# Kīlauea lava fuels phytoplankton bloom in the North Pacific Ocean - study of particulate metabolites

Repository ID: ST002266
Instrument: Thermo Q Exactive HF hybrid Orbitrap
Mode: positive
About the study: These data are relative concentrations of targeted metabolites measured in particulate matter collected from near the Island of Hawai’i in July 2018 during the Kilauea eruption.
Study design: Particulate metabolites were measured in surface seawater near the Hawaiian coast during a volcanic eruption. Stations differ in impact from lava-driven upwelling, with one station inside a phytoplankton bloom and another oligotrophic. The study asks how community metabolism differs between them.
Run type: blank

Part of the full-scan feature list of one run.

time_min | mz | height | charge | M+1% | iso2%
10.42 | 101.7687 | 3.6e4 | - | - | -
10.42 | 160.0305 | 3.3e4 | - | - | -
10.43 | 102.3009 | 3.4e4 | - | - | -
10.44 | 181.0478 | 1.7e5 | - | - | -
10.44 | 222.5798 | 5.8e4 | - | - | -
10.44 | 131.0351 | 4.6e4 | - | - | -
10.44 | 250.9879 | 3.3e4 | - | - | -
10.45 | 169.0088 | 6.7e4 | - | - | -
10.45 | 99.0141 | 3.7e4 | - | - | -
10.46 | 183.9886 | 6.0e4 | - | - | -
10.46 | 200.9913 | 3.9e4 | - | - | -
10.46 | 188.5634 | 1.5e5 | - | - | -
10.47 | 156.9906 | 1.9e5 | - | - | -
10.48 | 249.1849 | 2.1e5 | 1 | 17 | -
10.48 | 196.5497 | 4.6e4 | - | - | -
10.49 | 90.0089 | 3.2e4 | - | - | -
10.49 | 94.5463 | 1.1e5 | - | - | -
10.49 | 109.0420 | 1.0e5 | - | - | -
10.50 | 111.0206 | 5.8e5 | - | - | -
10.50 | 242.2843 | 2.4e5 | 1 | 18 | -
10.50 | 188.5634 | 1.4e5 | - | - | -
10.50 | 95.0496 | 1.2e5 | - | - | -
10.50 | 111.5221 | 5.1e4 | - | - | -
10.50 | 399.1228 | 3.3e4 | - | - | -
10.51 | 235.1693 | 4.6e5 | - | - | -
10.51 | 110.5207 | 2.6e5 | - | - | -
10.51 | 151.0052 | 4.6e4 | - | - | -
10.52 | 236.1727 | 7.5e4 | - | - | -
10.52 | 111.0234 | 4.6e4 | - | - | -
10.53 | 102.0258 | 5.4e4 | - | - | -
10.53 | 218.1571 | 3.6e4 | - | - | -
10.53 | 102.0421 | 6.2e4 | - | - | -
10.54 | 316.3212 | 2.6e5 | 1 | 24 | -
10.54 | 256.2999 | 3.5e4 | - | - | -
10.55 | 95.0496 | 1.0e5 | - | - | -
10.55 | 141.9835 | 4.7e4 | - | - | -
10.55 | 156.9906 | 1.6e5 | - | - | -
10.55 | 131.0351 | 6.1e4 | - | - | -
10.55 | 99.0141 | 3.9e4 | - | - | -
10.56 | 132.0352 | 4.5e4 | - | - | -
10.57 | 141.9835 | 4.5e4 | - | - | -
10.57 | 327.0782 | 4.1e5 | 1 | 22 | -
10.57 | 146.0386 | 9.8e4 | - | - | -
10.58 | 94.5461 | 1.2e5 | - | - | -
10.58 | 111.5380 | 4.8e4 | - | - | -
10.58 | 99.0141 | 4.1e4 | - | - | -
10.58 | 372.1360 | 3.6e4 | - | - | -
10.58 | 188.5635 | 1.9e5 | - | - | -
10.58 | 326.1966 | 4.9e4 | - | - | -
10.59 | 95.0496 | 1.3e5 | - | - | -
10.59 | 102.0917 | 7.7e4 | - | - | -
10.59 | 102.0270 | 5.9e4 | - | - | -
10.60 | 209.0768 | 8.9e4 | - | - | -
10.60 | 174.0336 | 8.3e4 | - | - | -
10.60 | 214.9863 | 6.6e4 | - | - | -
10.60 | 104.5324 | 6.4e4 | - | - | -
10.61 | 222.5787 | 6.2e4 | - | - | -
10.61 | 190.0583 | 3.6e4 | - | - | -
10.61 | 124.9565 | 3.1e4 | - | - | -
10.61 | 188.5634 | 2.1e5 | - | - | -
10.61 | 156.9907 | 1.9e5 | - | - | -
10.62 | 111.0206 | 5.5e5 | - | - | -
10.62 | 94.5464 | 9.7e4 | - | - | -
10.62 | 102.0417 | 7.2e4 | - | - | -
10.62 | 144.9959 | 4.0e4 | - | - | -
10.63 | 316.3212 | 3.0e5 | 1 | 21 | -
10.64 | 179.1260 | 3.2e4 | - | - | -
10.64 | 169.0088 | 6.0e4 | - | - | -
10.65 | 102.0273 | 6.7e4 | - | - | -
10.66 | 142.0039 | 3.4e4 | - | - | -
10.66 | 95.0496 | 1.4e5 | - | - | -
10.66 | 90.0089 | 3.6e4 | - | - | -
10.67 | 131.0350 | 3.6e4 | - | - | -
10.68 | 123.0459 | 3.1e5 | - | - | -
10.68 | 105.0339 | 1.0e5 | - | - | -
10.69 | 343.1542 | 2.4e5 | 1 | 22 | -
10.69 | 360.1807 | 1.8e5 | 1 | 21 | -
10.69 | 388.2120 | 6.1e4 | 1 | 37 | -
10.69 | 99.0140 | 3.5e4 | - | - | -
10.69 | 163.0754 | 5.1e5 | 1 | 11 | -
10.70 | 365.1362 | 1.7e5 | 1 | 28 | -
10.70 | 188.5635 | 1.7e5 | - | - | -
10.70 | 94.5462 | 1.1e5 | - | - | -
10.72 | 92.5228 | 3.2e4 | - | - | -
10.72 | 277.1800 | 7.2e4 | - | - | -
10.72 | 144.9943 | 4.4e4 | - | - | -
10.72 | 99.0141 | 3.7e4 | - | - | -
10.73 | 123.5506 | 1.2e5 | - | - | -
10.73 | 102.0274 | 9.5e4 | - | - | -
10.73 | 144.9695 | 5.0e4 | - | - | -
10.73 | 110.0128 | 3.4e4 | - | - | -
10.74 | 111.0206 | 5.6e5 | - | - | -
10.74 | 279.1592 | 2.6e5 | 1 | 16 | -
10.74 | 165.9830 | 1.3e5 | - | - | -
10.74 | 102.0917 | 7.4e4 | - | - | -
10.74 | 209.5730 | 3.2e4 | - | - | -
10.74 | 205.0860 | 3.3e4 | - | - | -
10.75 | 188.5634 | 1.9e5 | - | - | -
10.75 | 169.0088 | 6.4e4 | - | - | -
10.75 | 214.9832 | 3.6e4 | - | - | -
